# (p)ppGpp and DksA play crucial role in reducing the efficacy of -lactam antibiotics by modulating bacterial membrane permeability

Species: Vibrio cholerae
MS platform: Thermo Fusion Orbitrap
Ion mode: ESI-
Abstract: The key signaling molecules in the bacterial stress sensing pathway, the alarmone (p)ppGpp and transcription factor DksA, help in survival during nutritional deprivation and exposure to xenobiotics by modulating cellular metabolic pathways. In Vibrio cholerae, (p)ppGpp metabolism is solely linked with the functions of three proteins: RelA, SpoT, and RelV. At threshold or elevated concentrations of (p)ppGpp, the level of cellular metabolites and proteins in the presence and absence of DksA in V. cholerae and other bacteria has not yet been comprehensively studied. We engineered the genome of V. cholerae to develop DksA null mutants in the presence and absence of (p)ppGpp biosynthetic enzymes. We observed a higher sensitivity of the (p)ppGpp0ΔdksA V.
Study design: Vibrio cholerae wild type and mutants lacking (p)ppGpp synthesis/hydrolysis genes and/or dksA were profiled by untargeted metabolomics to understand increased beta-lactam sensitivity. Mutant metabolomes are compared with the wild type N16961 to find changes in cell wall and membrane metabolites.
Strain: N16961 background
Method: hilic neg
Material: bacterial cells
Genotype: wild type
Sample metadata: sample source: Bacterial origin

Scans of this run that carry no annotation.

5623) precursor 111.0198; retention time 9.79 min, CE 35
Peak m/z: 52.4994 60.9506 61.3356 64.3559 66.8340 96.5819 96.6775
rel_int: 94 85 93 79 98 91 100

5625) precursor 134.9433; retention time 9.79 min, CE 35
Peak m/z: 59.0134 99.9252
rel_int: 100 93

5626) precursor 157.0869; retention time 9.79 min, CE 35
Peak m/z: 59.0135
rel_int: 100

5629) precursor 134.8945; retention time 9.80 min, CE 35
Peak m/z: 50.9906 55.9522 59.0133 64.0725 68.9222 96.1200 99.9252 134.8942
rel_int: 14 16 40 16 14 15 31 100

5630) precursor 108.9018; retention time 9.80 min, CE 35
Peak m/z: 54.9816 57.7179 60.7251 67.0298 80.8139 89.5393 91.6677
rel_int: 79 81 86 100 96 80 81

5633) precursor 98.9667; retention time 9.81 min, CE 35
Peak m/z: 50.0367 57.6701 59.0135 60.9926 65.1544 77.3662 86.7632
rel_int: 23 25 47 100 22 21 22

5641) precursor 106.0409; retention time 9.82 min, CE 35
Peak m/z: 59.0135 60.0167 65.0140 75.9439 94.0956 106.0404
rel_int: 100 26 13 10 8 15

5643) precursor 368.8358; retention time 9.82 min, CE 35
Peak m/z: 59.0134 62.9515 72.0582 106.9498 132.9458 133.0119 203.1458 319.9637
rel_int: 62 48 43 48 100 42 48 47

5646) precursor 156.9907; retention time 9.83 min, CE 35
Peak m/z: 59.0135
rel_int: 100

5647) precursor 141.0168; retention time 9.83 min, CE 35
Peak m/z: 59.0135
rel_int: 100

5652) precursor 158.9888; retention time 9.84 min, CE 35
Peak m/z: 59.0135 60.0168 61.0176
rel_int: 100 3 6

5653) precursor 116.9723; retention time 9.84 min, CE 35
Peak m/z: 59.0134 75.0080 99.9253
rel_int: 100 22 43

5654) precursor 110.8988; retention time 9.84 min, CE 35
Peak m/z: 66.1220 71.5221 72.6412 77.8895 97.4816 104.3773
rel_int: 94 99 78 100 90 91

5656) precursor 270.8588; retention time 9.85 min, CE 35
Peak m/z: 60.9662 67.0489 102.1220 200.0438
rel_int: 88 93 88 100

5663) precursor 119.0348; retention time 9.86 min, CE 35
Peak m/z: 59.0135
rel_int: 100

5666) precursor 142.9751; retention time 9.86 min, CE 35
Peak m/z: 59.0135 60.0167 80.9163
rel_int: 100 4 5

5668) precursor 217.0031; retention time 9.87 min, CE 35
Peak m/z: 59.0135 140.8760 174.9919 201.2340
rel_int: 100 7 26 7

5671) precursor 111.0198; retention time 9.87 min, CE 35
Peak m/z: 52.4072 54.0166 57.8466 62.2869 62.4998 70.5818 74.8128 76.9041 77.3195 79.3950
rel_int: 100 81 91 86 83 86 81 74 73 82

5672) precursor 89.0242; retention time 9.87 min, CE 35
Peak m/z: 54.3788 58.1621 69.1285 89.0239
rel_int: 42 45 41 100

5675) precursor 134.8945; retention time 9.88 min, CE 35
Peak m/z: 52.9287 59.0133 99.9252 134.8942
rel_int: 15 46 40 100

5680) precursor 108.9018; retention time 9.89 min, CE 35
Peak m/z: 67.0576 77.9257 80.0033
rel_int: 99 99 100

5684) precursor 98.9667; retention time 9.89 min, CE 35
Peak m/z: 59.0135 60.9926 96.4043 97.1589 97.3283
rel_int: 29 100 24 24 25

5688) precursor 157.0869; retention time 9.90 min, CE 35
Peak m/z: 59.0135
rel_int: 100

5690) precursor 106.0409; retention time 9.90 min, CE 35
Peak m/z: 59.0135 60.0167 61.0709 65.0139 92.0704
rel_int: 100 14 9 13 9

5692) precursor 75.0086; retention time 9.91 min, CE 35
Peak m/z: 55.8954 58.2688 63.4005
rel_int: 99 100 94

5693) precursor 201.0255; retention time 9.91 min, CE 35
Peak m/z: 52.0803 53.9878 56.0698 59.0135 169.0700
rel_int: 14 12 13 100 16

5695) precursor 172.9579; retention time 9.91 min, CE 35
Peak m/z: 88.9640 109.0738 150.0010 154.9469
rel_int: 37 39 41 100

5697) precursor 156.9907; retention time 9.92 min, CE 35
Peak m/z: 59.0135
rel_int: 100

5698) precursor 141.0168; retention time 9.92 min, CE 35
Peak m/z: 59.0135
rel_int: 100

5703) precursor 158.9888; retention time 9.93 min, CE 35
Peak m/z: 59.0135 60.0168 61.0176
rel_int: 100 3 6

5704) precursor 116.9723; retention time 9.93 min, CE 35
Peak m/z: 59.0134 68.0876 73.0291 99.9253
rel_int: 100 31 37 63

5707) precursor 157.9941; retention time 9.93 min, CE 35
Peak m/z: 59.0135 60.0168
rel_int: 100 29

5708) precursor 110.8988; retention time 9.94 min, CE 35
Peak m/z: 53.3851 55.7752 58.1893 58.2838 71.1052 85.2482 93.2267 94.2780 105.0236 105.7227
rel_int: 85 86 89 99 91 80 78 89 100 81

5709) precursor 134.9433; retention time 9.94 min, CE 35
Peak m/z: 59.0134 99.9252
rel_int: 100 92

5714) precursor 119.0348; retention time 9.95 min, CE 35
Peak m/z: 59.0135
rel_int: 100

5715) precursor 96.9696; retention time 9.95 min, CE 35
Peak m/z: 53.0221 60.9928 78.9587 86.8686
rel_int: 8 100 99 8

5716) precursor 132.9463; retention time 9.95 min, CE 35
Peak m/z: 59.0135 71.0132 97.0121 115.0030
rel_int: 100 43 13 42

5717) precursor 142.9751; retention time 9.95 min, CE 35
Peak m/z: 52.9673 59.0135 64.0846 75.9779 80.9165
rel_int: 2 100 3 2 2

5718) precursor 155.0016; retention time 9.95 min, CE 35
Peak m/z: 59.0135 76.9695
rel_int: 100 2

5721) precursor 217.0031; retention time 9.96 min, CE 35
Peak m/z: 50.4959 51.2022 52.5284 53.4195 59.0135 74.4371 79.6896 124.0299 130.3203 174.9921
rel_int: 6 6 7 6 100 7 6 6 7 25

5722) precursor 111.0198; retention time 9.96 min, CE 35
Peak m/z: 55.9461 58.2353 69.5832 72.9950 82.4936 111.0193
rel_int: 43 54 57 38 37 100

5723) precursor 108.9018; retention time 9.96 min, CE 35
Peak m/z: 52.1423 55.8944 67.0297 73.4006 74.1477 74.6153 74.7272 79.4672 82.0048 90.1775
rel_int: 57 54 100 57 52 56 63 53 55 65

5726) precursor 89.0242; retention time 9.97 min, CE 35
Peak m/z: 52.1228 55.8483 74.1108 89.0239
rel_int: 38 38 40 100

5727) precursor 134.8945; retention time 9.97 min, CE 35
Peak m/z: 59.0135 62.9191 65.0140 92.0247 99.9252 101.0456 107.0357 134.8940
rel_int: 60 22 26 27 59 22 33 100

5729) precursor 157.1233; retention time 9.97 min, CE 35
Peak m/z: 59.0135
rel_int: 100

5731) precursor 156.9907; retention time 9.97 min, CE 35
Peak m/z: 59.0135
rel_int: 100

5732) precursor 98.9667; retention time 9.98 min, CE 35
Peak m/z: 55.5108 59.0134 60.1866 60.2448 60.9927 82.6104 86.3373
rel_int: 29 62 28 30 100 23 26

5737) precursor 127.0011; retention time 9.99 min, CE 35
Peak m/z: 50.6480 59.0135 71.4605 103.3465 118.0842
rel_int: 13 100 16 13 15

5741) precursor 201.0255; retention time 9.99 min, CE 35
Peak m/z: 56.7217 57.0042 59.0135 59.5543 65.6305 116.6971 170.0421
rel_int: 14 15 100 16 14 14 16

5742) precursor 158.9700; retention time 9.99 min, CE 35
Peak m/z: 59.0135 60.0168 61.0176
rel_int: 100 3 4

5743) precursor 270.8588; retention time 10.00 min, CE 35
Peak m/z: 59.0133 63.9436 74.0013 82.8933 183.7841
rel_int: 100 46 49 52 52

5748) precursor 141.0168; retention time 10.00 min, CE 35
Peak m/z: 59.0135
rel_int: 100

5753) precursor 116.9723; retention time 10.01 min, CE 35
Peak m/z: 59.0134 75.0083 99.9253 101.9553
rel_int: 100 33 72 26

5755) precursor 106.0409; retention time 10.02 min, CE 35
Peak m/z: 55.8936 59.0135 60.0168 65.0140 106.0404
rel_int: 10 100 21 14 17

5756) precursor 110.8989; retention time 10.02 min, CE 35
Peak m/z: 58.9056 59.9223 104.9856
rel_int: 84 100 96

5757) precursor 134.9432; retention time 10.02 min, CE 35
Peak m/z: 59.0134 98.0201 99.9252 114.9646
rel_int: 82 47 100 47

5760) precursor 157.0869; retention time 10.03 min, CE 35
Peak m/z: 59.0135
rel_int: 100

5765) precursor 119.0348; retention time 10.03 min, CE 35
Peak m/z: 59.0135
rel_int: 100

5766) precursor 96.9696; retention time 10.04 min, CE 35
Peak m/z: 60.9927 78.9587 93.0825
rel_int: 87 100 9

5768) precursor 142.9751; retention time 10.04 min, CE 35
Peak m/z: 50.9904 59.0135 60.9924 61.0176 80.9166 90.1095 98.1020 99.0059
rel_int: 3 100 3 3 6 2 2 2

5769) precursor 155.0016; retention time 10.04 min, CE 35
Peak m/z: 59.0135 76.9695
rel_int: 100 2

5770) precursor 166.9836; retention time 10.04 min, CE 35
Peak m/z: 62.0309 73.0641 120.9411 138.9518 144.9063 146.0865 148.9725 161.8402 166.9833
rel_int: 34 26 43 100 28 30 98 27 76

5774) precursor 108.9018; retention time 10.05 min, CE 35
Peak m/z: 63.9167 67.0297
rel_int: 78 100

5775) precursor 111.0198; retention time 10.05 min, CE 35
Peak m/z: 54.6796 66.7978 80.3307 92.4929 104.2461 105.0126 111.0198
rel_int: 45 37 44 45 38 52 100

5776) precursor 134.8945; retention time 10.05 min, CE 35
Peak m/z: 59.0134 86.0321 92.0250 99.9253 131.0329 134.8941
rel_int: 29 15 19 48 15 100

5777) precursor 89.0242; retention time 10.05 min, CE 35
Peak m/z: 50.3058 60.1253 67.0212 89.0238
rel_int: 57 52 66 100

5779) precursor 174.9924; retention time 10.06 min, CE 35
Peak m/z: 52.2974 56.5874 59.0134 83.6809 84.0573 84.6260 84.6291 91.9644 108.1764 160.2148
rel_int: 26 29 100 25 30 26 29 26 24 27

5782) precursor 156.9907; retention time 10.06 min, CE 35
Peak m/z: 59.0135
rel_int: 100

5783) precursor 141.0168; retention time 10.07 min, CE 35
Peak m/z: 59.0135
rel_int: 100

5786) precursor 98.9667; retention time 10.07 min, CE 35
Peak m/z: 50.3197 59.0134 60.9927 66.3578 72.3101
rel_int: 26 59 100 26 24

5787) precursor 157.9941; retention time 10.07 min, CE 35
Peak m/z: 59.0135 60.0169
rel_int: 100 30

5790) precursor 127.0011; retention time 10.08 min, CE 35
Peak m/z: 59.0135 59.3246 74.5230 105.0664
rel_int: 100 14 14 14

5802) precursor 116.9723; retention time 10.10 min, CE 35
Peak m/z: 59.0134 75.0082 90.9863 94.0941 99.9253 104.0253
rel_int: 100 27 28 26 63 28

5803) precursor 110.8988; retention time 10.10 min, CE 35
Peak m/z: 50.6468 52.9881 53.1620 54.7700 58.0543 79.8497 95.6322
rel_int: 87 87 88 98 85 95 100

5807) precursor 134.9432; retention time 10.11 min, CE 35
Peak m/z: 53.0421 59.0134 71.0975 96.9896 99.9253 102.1037 107.0357 111.9709
rel_int: 41 100 45 44 73 37 66 40

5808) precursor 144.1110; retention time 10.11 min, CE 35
Peak m/z: 58.2113 61.9880 66.2695 70.7607 99.9250 100.2778 111.2644 144.1104
rel_int: 55 100 50 53 58 56 49 71

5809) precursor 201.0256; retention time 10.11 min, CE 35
Peak m/z: 59.0135 100.9040 128.8460 162.9383
rel_int: 100 21 20 19

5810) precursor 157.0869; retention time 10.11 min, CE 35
Peak m/z: 59.0135
rel_int: 100

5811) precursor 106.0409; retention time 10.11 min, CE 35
Peak m/z: 59.0135 60.0167 66.4368 71.1960 81.8284 91.5178 94.7520
rel_int: 100 29 8 6 9 8 7

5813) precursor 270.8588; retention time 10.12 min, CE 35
Peak m/z: 55.9406 59.0134 72.9085 121.1592 201.8965
rel_int: 62 100 71 61 86

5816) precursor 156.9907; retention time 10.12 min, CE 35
Peak m/z: 59.0135
rel_int: 100

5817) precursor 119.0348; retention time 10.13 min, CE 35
Peak m/z: 59.0135
rel_int: 100

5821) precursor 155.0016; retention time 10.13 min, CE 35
Peak m/z: 59.0135
rel_int: 100

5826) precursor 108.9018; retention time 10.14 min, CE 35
Peak m/z: 56.0575 57.0882 62.8921 66.9467 67.0297 78.9924
rel_int: 68 71 100 77 81 74

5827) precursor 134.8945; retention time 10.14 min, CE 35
Peak m/z: 59.0134 59.0456 60.9752 72.8937 84.0013 99.9252 100.9356 123.0858 134.8943
rel_int: 44 14 17 16 17 44 15 15 100

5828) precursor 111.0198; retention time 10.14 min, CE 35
Peak m/z: 54.0229 65.4528 66.3538 66.4755 72.8333 80.1609 92.0268 105.3736 111.0194
rel_int: 60 52 57 59 67 64 54 59 100

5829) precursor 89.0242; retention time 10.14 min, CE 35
Peak m/z: 57.7820 62.6171 63.2668 67.7223 69.4181 71.9117 82.2004 87.2067 89.0240
rel_int: 49 59 54 53 50 51 69 49 100

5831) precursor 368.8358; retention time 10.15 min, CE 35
Peak m/z: 59.0134 75.8818 132.9457 134.9025 149.9905 150.0033 211.1701 239.8930 275.2602 351.3440
rel_int: 80 45 100 41 67 58 51 54 49 51

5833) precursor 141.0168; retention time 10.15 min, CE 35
Peak m/z: 59.0135
rel_int: 100

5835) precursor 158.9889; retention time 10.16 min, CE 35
Peak m/z: 59.0135 60.0168 61.0176
rel_int: 100 3 5

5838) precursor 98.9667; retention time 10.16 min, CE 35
Peak m/z: 50.0223 53.1244 54.1034 57.4844 59.0134 60.9926 61.2308 65.3214 74.2915 80.5766
rel_int: 26 23 24 24 59 100 23 25 26 23

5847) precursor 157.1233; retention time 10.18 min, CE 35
Peak m/z: 59.0135
rel_int: 100

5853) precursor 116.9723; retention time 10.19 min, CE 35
Peak m/z: 50.0460 59.0133 73.0291 90.9281 99.9253
rel_int: 34 88 45 37 100

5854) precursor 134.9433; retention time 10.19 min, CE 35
Peak m/z: 59.0134 99.9253 107.0357
rel_int: 70 100 45

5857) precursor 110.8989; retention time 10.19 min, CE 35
Peak m/z: 51.0332 53.8972 62.0183 83.1160
rel_int: 78 82 100 87

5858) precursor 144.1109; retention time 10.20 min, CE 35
Peak m/z: 61.9879 73.0415 97.8710 116.9740 128.8301
rel_int: 100 32 34 32 33

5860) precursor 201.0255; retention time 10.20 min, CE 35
Peak m/z: 53.7820 59.0135 86.4539 192.1424 198.6031
rel_int: 15 100 17 16 19

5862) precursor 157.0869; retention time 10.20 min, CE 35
Peak m/z: 59.0135
rel_int: 100

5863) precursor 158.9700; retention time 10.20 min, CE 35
Peak m/z: 59.0135 60.9926 61.0176
rel_int: 100 2 6

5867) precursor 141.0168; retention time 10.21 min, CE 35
Peak m/z: 59.0135
rel_int: 100

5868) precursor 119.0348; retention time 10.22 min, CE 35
Peak m/z: 59.0135
rel_int: 100

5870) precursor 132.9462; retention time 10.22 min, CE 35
Peak m/z: 57.2031 59.0135 64.2595 71.0134 80.5104 86.6668 115.0029 116.6853 126.2181
rel_int: 17 100 17 29 18 23 36 18 16

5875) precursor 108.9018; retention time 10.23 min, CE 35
Peak m/z: 58.4506 60.0412 65.4700 67.0297 82.2957 102.4806
rel_int: 79 100 99 100 89 96

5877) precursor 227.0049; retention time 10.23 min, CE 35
Peak m/z: 59.0135 100.9556 148.9724 166.9833
rel_int: 100 5 10 25

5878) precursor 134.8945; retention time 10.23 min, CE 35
Peak m/z: 59.0134 65.0141 92.0249 92.9827 99.9254 134.8940
rel_int: 64 27 23 22 57 100

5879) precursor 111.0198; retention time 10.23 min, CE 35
Peak m/z: 51.1260 51.8602 52.8918 53.2563 53.9812 57.6124 59.1728 94.9419 97.5508 111.0194
rel_int: 46 40 46 52 38 52 45 53 44 100

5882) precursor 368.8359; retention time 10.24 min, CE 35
Peak m/z: 59.0134 64.0880 100.0408 132.9460 149.9914 149.9977 150.0040 167.1140 226.8682 233.8258
rel_int: 68 57 57 80 67 100 60 62 53 54

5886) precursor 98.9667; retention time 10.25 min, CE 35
Peak m/z: 59.0135 59.9500 60.9926 60.9941
rel_int: 43 24 100 21

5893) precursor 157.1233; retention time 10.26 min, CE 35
Peak m/z: 59.0135
rel_int: 100

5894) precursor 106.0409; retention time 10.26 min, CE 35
Peak m/z: 59.0136 60.0167 65.0141 69.9972 106.0402
rel_int: 100 25 23 11 15

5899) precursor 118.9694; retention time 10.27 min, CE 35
Peak m/z: 59.0135
rel_int: 100

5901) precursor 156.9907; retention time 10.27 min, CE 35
Peak m/z: 59.0135
rel_int: 100

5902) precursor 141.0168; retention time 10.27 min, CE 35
Peak m/z: 59.0135
rel_int: 100

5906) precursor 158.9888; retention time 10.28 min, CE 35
Peak m/z: 59.0135 60.0167 61.0176
rel_int: 100 3 4

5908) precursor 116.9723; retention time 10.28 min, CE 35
Peak m/z: 59.0133 61.0318 99.9254 108.8506
rel_int: 100 28 72 30

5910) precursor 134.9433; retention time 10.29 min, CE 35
Peak m/z: 59.0134 72.9664 77.0796 99.9253 104.0332 116.9894
rel_int: 85 51 49 100 53 62

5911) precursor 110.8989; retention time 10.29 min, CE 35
Peak m/z: 57.5561 62.4971 67.1798 68.1118 68.6420 85.9175 89.7739 99.0114
rel_int: 84 100 85 94 94 94 83 81

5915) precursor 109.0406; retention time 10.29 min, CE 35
Peak m/z: 55.8144 59.8548 60.8548 67.0298
rel_int: 74 99 78 100
